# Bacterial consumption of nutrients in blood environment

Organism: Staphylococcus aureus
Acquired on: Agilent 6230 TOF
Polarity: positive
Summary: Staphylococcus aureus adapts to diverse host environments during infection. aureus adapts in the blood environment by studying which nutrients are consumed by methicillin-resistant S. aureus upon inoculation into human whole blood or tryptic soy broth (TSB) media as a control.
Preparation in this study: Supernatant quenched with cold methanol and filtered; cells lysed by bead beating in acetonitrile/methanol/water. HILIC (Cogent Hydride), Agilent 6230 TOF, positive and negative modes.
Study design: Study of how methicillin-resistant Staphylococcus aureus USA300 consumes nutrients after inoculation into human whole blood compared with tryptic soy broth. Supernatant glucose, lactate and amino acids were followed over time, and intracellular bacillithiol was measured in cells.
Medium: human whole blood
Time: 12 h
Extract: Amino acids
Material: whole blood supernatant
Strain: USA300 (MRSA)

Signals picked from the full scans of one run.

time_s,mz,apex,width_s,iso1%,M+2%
55,546.340,6.7e4,9,-,-
56,547.357,4.9e4,13,33,-
56,696.346,4.6e4,4,-,-
58,391.290,2.3e7,10,33,-
58,521.436,4.0e5,12,28,25
58,595.495,2.6e5,10,41,-
58,299.262,2.1e5,10,20,-
58,577.483,1.9e5,10,37,-
58,317.272,1.6e5,10,22,-
58,593.480,1.5e5,10,40,-
58,469.392,1.5e5,9,34,-
58,597.503,1.4e5,9,-,-
58,575.465,1.2e5,10,40,-
58,579.497,1.1e5,9,-,-
58,591.463,1.1e5,11,-,-
58,519.404,1.0e5,9,-,-
58,281.251,9.2e4,11,-,-
58,539.432,9.2e4,9,41,-
58,467.376,8.4e4,9,-,-
58,559.471,6.6e4,9,37,-
58,561.479,6.0e4,12,-,-
58,443.406,5.8e4,8,31,-
58,612.519,5.6e4,10,-,-
58,592.476,5.2e4,9,-,-
58,495.404,5.0e4,9,-,-
58,573.447,4.9e4,9,-,-
58,614.524,4.7e4,7,-,-
58,261.149,4.5e4,9,-,-
58,451.373,4.5e4,8,-,-
59,363.177,8.8e5,9,22,-
59,414.274,2.0e5,4,-,-
59,535.401,1.2e5,8,35,-
59,725.339,1.2e5,5,43,-
59,423.232,1.2e5,9,25,-
59,309.093,1.1e5,9,17,-
59,537.416,8.5e4,9,33,-
59,465.367,6.6e4,9,-,-
59,517.387,6.5e4,8,-,-
59,557.385,4.7e4,6,-,-
59,509.391,4.5e4,10,-,-
60,279.164,3.2e6,9,18,2
60,331.195,2.3e6,9,22,3
60,269.230,5.4e5,7,22,-
60,149.024,3.7e5,11,9,-
60,421.219,3.1e5,9,43,-
60,303.236,2.2e5,10,24,-
60,251.050,1.7e5,9,13,-
60,167.036,1.7e5,9,10,-
60,429.374,9.7e4,6,-,-
60,487.356,6.8e4,10,35,-
60,337.211,5.6e4,7,-,-
60,461.342,4.9e4,10,-,-
60,430.380,4.6e4,6,-,-
60,320.198,4.4e4,7,-,-
60,259.198,4.4e4,10,-,-
61,563.432,1.9e5,10,35,-
61,250.123,6.7e4,9,-,-
61,559.399,5.4e4,10,-,-
61,447.350,5.3e4,8,34,-
62,376.264,1.1e6,8,27,5
62,422.306,1.0e6,8,28,-
62,436.322,5.4e5,8,31,-
62,617.477,3.1e5,11,39,-
62,615.467,1.2e5,10,46,-
62,561.416,1.1e5,10,-,-
62,700.508,9.0e4,7,54,18
62,491.374,8.8e4,10,-,-
62,633.460,8.7e4,11,40,-
62,489.358,7.5e4,10,35,-
62,297.249,6.8e4,8,-,-
62,239.170,6.5e4,9,-,-
62,751.513,6.0e4,8,44,-
62,589.448,6.0e4,11,-,-
62,424.318,5.1e4,6,-,-
62,541.431,4.8e4,5,-,-
62,463.350,4.4e4,11,-,-
62,713.595,4.4e4,4,-,-
62,305.250,4.4e4,13,-,-
62,631.449,4.3e4,11,46,-
63,393.294,1.4e6,13,-,-
63,619.493,4.0e5,12,37,11
63,635.470,9.3e4,11,38,24
63,531.381,4.9e4,10,-,-
64,105.042,1.5e6,30,5,-
64,122.058,1.3e6,30,7,-
64,454.297,9.5e5,10,29,-
64,413.271,9.4e5,11,-,-
64,64.016,8.4e5,29,2,-
64,803.545,7.9e5,10,52,15
64,585.274,7.5e5,9,38,9
64,520.439,6.7e5,12,-,-
64,81.031,4.9e5,29,4,-
64,471.313,4.6e5,11,29,-
64,139.074,3.0e5,29,7,-
64,429.246,2.9e5,10,29,-
64,414.266,2.8e5,5,-,-
64,492.329,2.8e5,12,-,-
64,163.087,2.5e5,10,-,-
64,146.070,1.8e5,29,-,-
64,180.103,1.2e5,31,-,-
